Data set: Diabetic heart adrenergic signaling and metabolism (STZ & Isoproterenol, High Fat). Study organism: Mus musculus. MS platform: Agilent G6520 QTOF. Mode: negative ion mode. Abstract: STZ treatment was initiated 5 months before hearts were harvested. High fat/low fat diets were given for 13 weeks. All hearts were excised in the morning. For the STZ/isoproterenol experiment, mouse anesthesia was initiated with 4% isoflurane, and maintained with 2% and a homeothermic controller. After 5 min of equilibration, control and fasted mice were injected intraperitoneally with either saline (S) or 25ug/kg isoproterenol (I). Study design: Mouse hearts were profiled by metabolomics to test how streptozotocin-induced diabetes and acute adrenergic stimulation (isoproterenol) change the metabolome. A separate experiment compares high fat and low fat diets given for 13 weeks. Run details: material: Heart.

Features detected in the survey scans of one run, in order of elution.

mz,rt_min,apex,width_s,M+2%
193.054,6.54,1.3e3,10,-
312.909,6.54,9.6e2,40,-
519.113,6.54,7.0e2,34,-
233.000,6.56,1.5e3,24,-
444.134,6.56,7.2e2,6,-
288.912,6.56,6.9e2,25,-
221.081,6.57,1.2e3,22,-
276.051,6.57,7.1e2,29,-
171.138,6.59,7.5e2,28,-
209.069,6.66,1.1e3,33,-
132.870,6.66,9.0e2,37,-
389.310,6.69,1.5e3,163,-
160.843,6.72,7.7e2,78,-
263.008,6.72,7.6e2,46,-
1010.004,6.74,8.1e2,87,-
125.044,6.74,7.3e2,21,-
444.137,6.76,9.4e2,31,-
327.030,6.76,8.5e2,30,-
199.805,6.76,8.2e2,30,-
235.002,6.76,7.2e2,8,-
465.131,6.77,1.2e3,9,-
332.271,6.77,9.4e2,100,-
227.200,6.79,7.2e2,22,-
272.103,6.79,6.9e2,78,-
245.045,6.82,1.5e3,36,-
330.920,6.82,8.1e2,39,-
265.028,6.82,7.2e2,21,-
94.926,6.84,7.1e2,97,-
227.128,6.86,1.0e3,13,-
233.001,6.87,1.6e3,10,-
407.162,6.89,8.4e2,26,-
120.036,6.89,7.0e2,13,-
261.057,6.91,7.9e2,40,-
711.941,6.94,9.4e2,46,-
227.132,6.97,1.0e3,11,-
169.090,7.04,1.1e3,7,-
174.957,7.05,7.4e2,24,-
465.131,7.07,1.2e3,12,-
169.087,7.07,8.8e2,16,-
519.112,7.09,7.1e2,30,-
